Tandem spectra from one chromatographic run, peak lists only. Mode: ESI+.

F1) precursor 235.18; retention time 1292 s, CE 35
85.93:100 86.97:8 198.84:4 199.05:4 216.87:4

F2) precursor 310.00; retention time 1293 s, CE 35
174.88:6 176.89:9 201.90:12 202.87:5 203.91:28 207.96:7 208.97:11 209.97:5 210.90:3 224.95:3 238.90:3 239.90:5 244.00:36 245.00:22 246.00:67 246.98:18 266.91:7 267.90:64 268.71:6 268.95:5 280.95:15 281.91:100 282.91:13

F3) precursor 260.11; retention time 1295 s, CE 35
97.94:100 98.94:6 139.97:3 241.96:31 242.92:4 243.12:4

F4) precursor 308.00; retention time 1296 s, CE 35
174.91:14 180.04:4 201.96:33 207.95:8 209.04:11 222.89:3 237.90:5 244.00:92 245.00:23 265.87:56 266.89:7 279.93:100 280.98:13 289.08:4

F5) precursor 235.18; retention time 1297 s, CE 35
85.95:100 86.96:6

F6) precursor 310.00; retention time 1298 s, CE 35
174.80:3 176.82:13 201.88:12 203.01:4 203.94:32 204.95:4 208.05:6 208.91:7 209.09:7 209.87:5 210.90:5 239.91:5 243.92:34 245.00:26 245.96:72 246.93:21 266.65:4 266.89:7 267.83:66 268.86:8 280.94:10 281.91:100 282.92:13

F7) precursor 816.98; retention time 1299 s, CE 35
241.93:6 243.75:4 343.75:5 343.96:8 345.90:16 347.90:9 437.91:50 438.90:11 439.88:100 440.59:7 440.91:15 441.92:53 443.82:11 455.10:5 457.11:5 457.50:9 459.50:5 531.58:4 531.92:5 533.88:15 534.14:8 534.84:4 535.83:7 618.92:5 619.17:4 621.08:4 777.81:4 786.21:5

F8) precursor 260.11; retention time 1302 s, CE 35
97.96:100 98.96:7 140.01:4 241.95:31 242.98:8

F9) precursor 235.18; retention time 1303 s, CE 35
85.95:100 86.90:6

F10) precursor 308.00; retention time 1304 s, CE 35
174.90:10 179.94:5 201.91:38 202.77:5 207.95:6 209.00:9 237.94:3 243.95:100 244.96:28 265.84:66 266.82:7 279.90:90 280.89:12 281.88:3

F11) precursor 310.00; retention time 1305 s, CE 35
174.91:6 176.87:8 179.86:3 180.05:3 201.91:14 203.89:21 204.97:3 207.99:5 208.14:4 208.95:9 209.96:5 210.89:4 239.88:4 244.00:32 244.96:17 245.99:53 246.94:20 265.90:3 266.89:7 267.87:54 268.92:12 280.88:12 281.90:100 282.92:9

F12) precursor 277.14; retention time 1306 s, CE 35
97.92:100 98.90:4 180.01:5 234.91:4 236.91:8 259.99:93 260.94:12

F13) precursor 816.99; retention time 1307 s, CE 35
241.97:14 243.90:3 244.10:4 259.78:4 343.88:11 345.82:18 347.87:7 437.90:52 438.90:11 439.83:100 440.80:15 441.86:40 443.91:4 457.15:4 457.56:7 459.20:3 531.92:9 533.78:13 533.99:9 619.00:5 620.05:5 780.22:4

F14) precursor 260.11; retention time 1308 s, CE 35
97.92:100 98.90:5 139.91:4 242.01:35 243.05:5

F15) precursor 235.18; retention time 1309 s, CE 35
85.96:100 86.97:5

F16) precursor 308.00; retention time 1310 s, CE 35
174.96:14 179.99:6 201.82:33 208.02:8 209.03:12 222.83:3 237.77:4 243.92:86 244.95:24 245.83:5 246.04:5 265.84:66 266.74:6 266.90:5 279.92:100 280.83:8 281.03:8 281.82:4

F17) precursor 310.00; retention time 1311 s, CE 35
174.87:5 176.89:11 181.09:3 201.89:10 202.95:6 203.99:25 207.78:3 208.94:9 209.99:6 211.00:4 239.87:5 243.97:27 245.00:20 246.00:83 246.97:16 266.87:9 267.84:65 268.83:9 280.91:12 281.83:100 282.89:11

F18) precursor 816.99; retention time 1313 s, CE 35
241.91:6 242.08:7 243.92:5 343.00:4 343.85:10 345.91:14 346.85:3 347.82:9 437.90:37 438.95:11 439.89:100 440.84:14 441.86:37 442.81:6 443.79:4 457.02:3 457.27:5 457.65:4 531.96:6 533.94:17 534.96:4 535.82:4 616.91:3 617.10:3 619.05:7 679.70:4 786.90:4

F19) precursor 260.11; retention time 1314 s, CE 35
97.93:100 98.88:4 139.96:4 242.05:35 243.00:5

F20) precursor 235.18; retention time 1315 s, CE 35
86.00:100 86.99:5

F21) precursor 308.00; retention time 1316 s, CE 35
174.91:12 179.83:3 180.06:6 201.90:35 207.96:9 208.98:10 237.90:6 243.93:100 244.92:25 245.73:3 246.00:6 265.82:59 266.78:6 279.92:94 280.93:14 281.72:3 281.99:4

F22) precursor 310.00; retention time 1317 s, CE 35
174.91:6 176.91:12 180.11:3 201.86:11 202.77:5 202.94:5 203.86:27 204.77:3 208.01:5 209.08:10 210.05:7 211.00:10 218.07:3 239.90:5 244.00:38 244.97:22 245.99:72 246.91:17 264.99:3 266.89:7 267.86:65 268.87:10 280.96:14 281.91:100 282.92:9 302.49:4

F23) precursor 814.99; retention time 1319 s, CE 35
241.99:8 341.83:5 343.86:18 345.84:17 347.96:5 437.87:99 438.90:15 439.87:100 440.92:15 441.94:24 455.39:5 455.67:5 457.26:5 457.50:5 531.74:10 531.97:10 532.82:5 533.83:16 535.85:6 536.05:5 617.14:8 619.06:9 720.77:4 724.81:4 737.73:4 738.71:8 804.23:6 804.84:4

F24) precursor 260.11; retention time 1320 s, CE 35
97.95:100 98.94:6 139.95:3 241.96:27 242.99:5

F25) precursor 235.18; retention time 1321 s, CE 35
85.94:100 86.92:5

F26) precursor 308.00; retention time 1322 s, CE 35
174.90:14 176.91:5 179.96:6 201.85:31 207.91:9 209.01:14 215.99:5 222.99:4 243.96:89 244.92:22 246.00:4 265.83:60 266.87:7 279.98:100 280.93:12 289.03:7

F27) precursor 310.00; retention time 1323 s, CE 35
174.91:5 176.83:12 179.99:3 181.93:3 201.90:12 202.89:5 203.86:28 204.86:4 207.94:6 208.99:10 209.93:8 210.08:8 211.00:4 217.95:3 224.91:4 243.99:31 244.97:20 245.99:72 246.91:18 265.93:4 266.82:8 267.86:70 268.88:12 279.94:3 280.86:15 281.90:100 282.88:12

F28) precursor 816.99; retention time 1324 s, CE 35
241.89:8 243.96:4 244.17:4 343.89:9 345.96:18 347.90:8 437.99:41 438.97:9 439.91:100 440.88:17 441.83:40 442.92:4 457.31:8 459.71:3 531.88:4 533.56:3 533.95:12 534.96:4 535.92:7 618.86:4 619.18:4

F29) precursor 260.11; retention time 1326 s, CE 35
97.96:100 98.96:7 242.00:41 243.00:6

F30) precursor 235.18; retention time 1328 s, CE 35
85.93:100 87.00:6

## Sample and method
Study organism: Lotus japonicus
MS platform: LTQ-FT (Thermo Fisher Scientific)
Sample: tissue: stem; ecotype: MG-20; organism: Lotus japonicus
Study: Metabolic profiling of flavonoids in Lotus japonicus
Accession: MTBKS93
